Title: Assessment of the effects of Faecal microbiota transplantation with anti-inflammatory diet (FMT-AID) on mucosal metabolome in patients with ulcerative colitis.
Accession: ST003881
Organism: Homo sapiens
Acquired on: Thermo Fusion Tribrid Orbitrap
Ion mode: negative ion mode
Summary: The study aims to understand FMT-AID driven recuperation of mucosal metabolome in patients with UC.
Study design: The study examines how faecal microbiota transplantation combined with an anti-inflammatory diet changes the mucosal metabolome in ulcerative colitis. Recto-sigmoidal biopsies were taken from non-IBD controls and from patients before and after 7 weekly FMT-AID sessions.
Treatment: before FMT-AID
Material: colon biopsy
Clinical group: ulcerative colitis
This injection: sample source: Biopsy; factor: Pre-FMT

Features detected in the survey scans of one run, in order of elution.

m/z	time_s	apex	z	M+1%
456.9904	145	7.7e3	-	-
300.0256	145	7.5e3	-	-
316.0415	147	3.7e4	-	-
418.0970	147	3.2e4	-	-
360.1527	147	2.1e4	-	-
157.0141	147	1.7e4	-	-
324.9889	147	1.4e4	-	-
165.0403	147	9.7e3	-	-
260.0090	147	9.6e3	-	-
384.0290	147	8.0e3	-	-
98.9642	147	7.5e3	-	-
169.0869	147	6.2e3	-	-
180.0666	148	7.9e4	-	-
310.0247	148	2.5e4	-	-
171.0275	148	2.0e4	-	-
383.1226	148	1.6e4	-	-
378.0121	148	1.4e4	-	-
118.9985	148	1.2e4	-	-
247.9626	148	1.1e4	-	-
196.0615	148	7.7e3	-	-
102.9329	148	7.3e3	-	-
449.0264	148	7.0e3	-	-
149.0454	148	5.7e3	-	-
307.0554	150	1.1e4	-	-
327.9972	150	8.8e3	-	-
232.9981	150	7.4e3	-	-
189.0404	152	3.6e4	-	-
374.1207	152	3.6e4	-	-
88.0402	152	3.2e4	-	-
175.0611	152	3.0e4	-	-
198.0384	152	2.8e4	-	-
289.0773	152	2.0e4	-	-
289.1210	152	1.3e4	-	-
437.9674	154	2.3e4	-	-
289.0579	154	2.0e4	-	-
289.0595	154	1.7e4	-	-
342.9875	154	1.3e4	-	-
289.0140	154	1.3e4	-	-
299.1348	154	1.2e4	-	-
333.0320	154	1.1e4	-	-
243.0208	154	1.1e4	-	-
377.9560	154	8.3e3	-	-
301.0210	154	8.2e3	-	-
333.0578	154	7.5e3	-	-
594.1793	154	6.6e3	-	-
448.0769	154	6.6e3	-	-
161.0454	155	9.2e4	1	9
360.9983	155	8.9e4	-	-
387.9849	155	8.8e4	1	12
88.9879	155	8.2e4	-	-
379.0373	155	7.8e4	1	13
341.0299	155	7.3e4	1	10
341.0392	155	7.1e4	-	-
357.0553	155	7.0e4	1	16
319.0785	155	6.7e4	1	16
455.9723	155	2.5e4	-	-
244.0595	155	2.0e4	-	-
282.0398	155	1.9e4	-	-
331.0785	155	1.8e4	-	-
140.0352	155	1.6e4	-	-
269.0589	155	1.6e4	-	-
373.0202	155	1.4e4	-	-
174.9334	155	7.7e3	-	-
72.2667	155	6.4e3	-	-
346.0057	155	6.3e3	-	-
517.9430	155	6.1e3	-	-
194.9898	155	5.0e3	-	-
333.0942	157	7.0e4	1	18
289.0781	157	2.3e4	-	-
110.0246	157	2.3e4	-	-
146.9232	157	2.2e4	-	-
473.0740	157	2.0e4	-	-
290.0649	157	1.9e4	-	-
243.0695	157	1.6e4	-	-
342.9973	157	1.2e4	-	-
243.1034	157	1.1e4	-	-
243.0540	157	9.5e3	-	-
227.0674	157	8.8e3	-	-
419.0259	157	7.8e3	-	-
349.0890	157	7.5e3	-	-
385.9897	157	5.9e3	-	-
172.9371	157	5.2e3	-	-
389.0029	159	2.0e4	-	-
162.8933	159	1.8e4	-	-
200.0565	159	1.8e4	-	-
196.9851	159	1.4e4	-	-
234.9774	159	9.8e3	-	-
231.0201	159	8.2e3	-	-
438.9851	159	7.0e3	-	-
90.9944	161	3.9e4	-	-
173.5384	161	3.8e4	-	-
273.0731	161	2.2e4	-	-
370.9979	161	1.6e4	-	-
91.0129	163	4.5e4	-	-
89.0333	163	1.4e4	-	-
106.0225	163	7.0e3	-	-
184.9930	163	6.9e3	-	-
144.0301	163	6.4e3	-	-
174.9602	163	5.3e3	-	-
162.9823	163	4.6e3	-	-
132.0123	164	7.6e3	-	-
158.0142	164	7.1e3	-	-
173.0067	166	2.3e4	-	-
206.9677	166	9.3e3	-	-
137.0355	166	6.3e3	-	-
209.9354	166	6.2e3	-	-
101.0050	166	6.2e3	-	-
226.9181	168	3.3e4	-	-
142.9137	168	1.9e4	-	-
368.9995	168	1.1e4	-	-
202.9157	168	9.0e3	-	-
268.8686	168	8.9e3	-	-
155.0712	168	6.0e3	-	-
312.0951	170	6.3e4	1	15
184.9857	170	6.2e4	-	-
164.9474	170	5.8e4	-	-
186.9037	170	3.4e4	-	-
281.9502	170	1.5e4	-	-
219.9313	170	1.2e4	-	-
359.8526	170	9.5e3	-	-
199.8812	170	8.0e3	-	-
307.8561	170	7.8e3	-	-
309.8566	170	7.7e3	-	-
385.8679	170	7.7e3	-	-
196.8852	170	7.5e3	-	-
208.9170	170	6.0e3	-	-
215.0520	170	4.9e3	-	-
198.9364	171	6.8e4	-	-
157.9008	171	3.9e4	-	-
146.9232	171	3.0e4	-	-
179.9362	171	2.4e4	-	-
309.8702	171	1.2e4	-	-
102.9333	171	1.0e4	-	-
178.8804	171	9.9e3	-	-
302.0662	171	9.2e3	-	-
197.9402	171	8.6e3	-	-
112.9876	171	7.8e3	-	-
75.0156	171	7.7e3	-	-
266.9240	171	6.8e3	-	-
127.0035	171	6.4e3	-	-
166.9985	171	6.3e3	-	-
371.9011	173	2.9e4	-	-
76.0119	173	2.0e4	-	-
248.9189	173	1.4e4	-	-
155.8741	173	1.3e4	-	-
235.9446	173	1.1e4	-	-
189.0213	173	1.1e4	-	-
232.9351	173	1.1e4	-	-
251.9383	173	1.0e4	-	-
142.9532	173	1.0e4	-	-
73.9704	173	9.6e3	-	-
113.0606	173	9.2e3	-	-
143.9349	173	9.2e3	-	-
158.8930	173	8.7e3	-	-
180.9125	173	8.0e3	-	-
168.0301	173	7.7e3	-	-
126.9049	173	7.2e3	-	-
199.0976	173	6.9e3	-	-
232.9319	173	6.6e3	-	-
77.0128	173	6.3e3	-	-
237.0617	173	6.2e3	-	-
330.8994	173	5.4e3	-	-
213.8877	173	5.1e3	-	-
72.9929	175	5.0e4	-	-
133.0505	175	3.6e4	-	-
142.9961	175	3.4e4	-	-
291.8652	175	1.5e4	-	-
190.8884	175	1.4e4	-	-
299.9192	175	9.4e3	-	-
424.8183	175	9.1e3	-	-
195.0510	175	7.5e3	-	-
176.8748	175	7.5e3	-	-
141.0304	175	7.4e3	-	-
309.8796	175	6.8e3	-	-
303.0836	177	3.1e4	-	-
171.0274	177	2.6e4	-	-
283.9028	177	2.2e4	-	-
328.9039	177	1.4e4	-	-
322.8869	177	1.2e4	-	-
247.9626	177	9.0e3	-	-
190.0180	177	7.4e3	-	-
75.0015	177	7.3e3	-	-
199.9363	177	7.2e3	-	-
248.0777	177	6.5e3	-	-
145.9416	177	5.7e3	-	-
152.9957	177	5.1e3	-	-
105.0171	179	3.4e4	-	-
98.9557	179	3.1e4	-	-
248.9001	179	1.9e4	-	-
104.0207	179	1.7e4	-	-
143.9327	179	1.2e4	-	-
376.0864	179	1.2e4	-	-
326.9036	179	1.1e4	-	-
232.9981	179	1.0e4	-	-
112.0039	179	1.0e4	-	-
182.0458	179	8.5e3	-	-
237.0882	179	7.2e3	-	-
173.1182	179	6.8e3	-	-
508.8766	179	6.7e3	-	-
439.8887	179	5.7e3	-	-
